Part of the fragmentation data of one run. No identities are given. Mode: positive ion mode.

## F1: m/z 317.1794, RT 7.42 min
mz,intensity
56.9653,5
67.0544,6
75.0581,3
87.8680,3
169.9754,4
185.0297,7
210.8012,5
317.1778,100

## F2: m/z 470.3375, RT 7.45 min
mz,intensity
58.8882,4
124.0484,4
321.2771,64
366.8402,7
470.3375,100

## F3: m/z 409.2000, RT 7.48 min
mz,intensity
113.0001,2
255.0683,5
283.1144,2
331.1366,8
333.1509,25
334.1651,5
335.1672,100
336.1693,13
351.1628,2
353.1793,2
409.2050,3

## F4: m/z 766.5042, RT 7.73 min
mz,intensity
51.0435,3
55.9347,5
57.0341,4
59.0498,3
90.9480,5
184.0733,33
202.0852,4
226.0267,5
238.0638,5
252.0806,8
256.0761,7
299.9027,4
334.1583,16
335.1668,18
336.1748,100
337.1817,36
339.2890,49
354.1862,9
355.1929,47
410.2110,31
475.9863,5
664.8762,4
713.8074,5

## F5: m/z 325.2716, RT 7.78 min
mz,intensity
62.0605,4
90.9936,3
95.0857,3
325.2717,100

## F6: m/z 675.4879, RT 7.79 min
mz,intensity
66.0343,3
319.1952,68
320.1987,5
321.2109,29
337.2055,100
338.2082,5
339.2219,59
357.2345,4
357.2832,4
667.2787,5

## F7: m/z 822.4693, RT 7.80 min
mz,intensity
54.0660,3
57.0862,3
62.9821,3
88.9976,29
123.9500,3
167.0003,3
208.0498,3
327.2275,100
328.2301,4
430.1774,14
454.1757,4
738.5931,3
822.4672,8

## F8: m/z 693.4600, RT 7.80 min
mz,intensity
77.0593,4
79.9344,5
157.0164,7
167.0358,4
170.9956,6
171.0308,5
174.9905,23
181.0522,5
183.0320,5
184.0741,34
185.0114,6
189.0058,49
198.2254,4
199.0246,7
203.0222,24
217.0366,5
225.0423,19
239.0581,7
245.0324,7
259.0443,5
335.1525,6
337.1680,100
396.0442,5
413.2153,4
463.8675,5
505.3511,5
596.2698,6
664.2761,5

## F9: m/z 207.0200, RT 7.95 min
mz,intensity
115.9643,100
116.9720,7
133.9749,50
138.9801,2
156.9913,5
165.1139,2
165.9912,7
184.0019,14

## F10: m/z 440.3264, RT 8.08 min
mz,intensity
116.9041,5
155.1474,6
158.0342,13
185.9749,6
192.8950,6
219.0428,6
321.2109,11
339.2216,45
440.3266,100

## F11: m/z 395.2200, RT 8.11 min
mz,intensity
116.9721,23
116.9848,20
131.0006,12
143.0010,6
145.0159,10
157.0157,11
158.9952,26
169.0525,7
170.9956,7
173.0113,54
174.9902,63
177.0059,44
177.1344,5
181.0523,11
185.0110,13
187.0266,21
189.0059,70
191.0210,19
195.0673,13
199.0273,7
203.0216,20
209.0846,21
213.0424,6
313.1682,26
331.1785,100
349.1910,63
349.2278,8
367.1974,10

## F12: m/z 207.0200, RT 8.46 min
mz,intensity
113.9640,2
115.9643,100
116.9728,5
133.9749,45
142.9751,3
156.9915,4
165.9915,6
184.0019,14

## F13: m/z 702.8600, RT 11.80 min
mz,intensity
90.9768,52
158.9645,57
226.9521,100
294.9392,5
362.9274,15
430.9139,3

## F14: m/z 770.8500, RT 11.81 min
mz,intensity
90.9768,45
158.9645,51
226.9521,100
294.9391,4
362.9273,18
430.9150,7

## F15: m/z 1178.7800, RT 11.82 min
mz,intensity
90.9768,25
158.9643,36
226.9519,100
286.7291,3
294.9395,3
362.9274,15
412.7768,2
430.9142,12
671.5206,3

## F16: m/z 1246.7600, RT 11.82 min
mz,intensity
67.0980,6
90.9767,35
97.9704,6
155.0437,6
158.9645,43
226.9522,100
249.0144,7
362.9285,9
535.5237,7
738.4907,8
768.4063,7
1119.5238,10

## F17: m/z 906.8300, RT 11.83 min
mz,intensity
54.0532,5
64.9780,10
90.9769,59
91.8658,6
158.9647,63
195.1319,7
226.9521,100
338.9272,7
362.9272,29
430.9150,13
548.1188,8
897.5063,6
900.9840,7

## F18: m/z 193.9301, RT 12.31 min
mz,intensity
58.0657,13
84.9599,3
113.9638,6
131.9742,3
135.0442,40
142.9783,3
164.9847,2
170.9143,24
170.9735,8
188.9248,100
193.9303,58

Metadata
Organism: Mus musculus
Mass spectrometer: Q Exactive
Method: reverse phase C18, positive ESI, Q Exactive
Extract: methanol-water (1:1)
Study: ABX 3D Mouse Plates 1-16
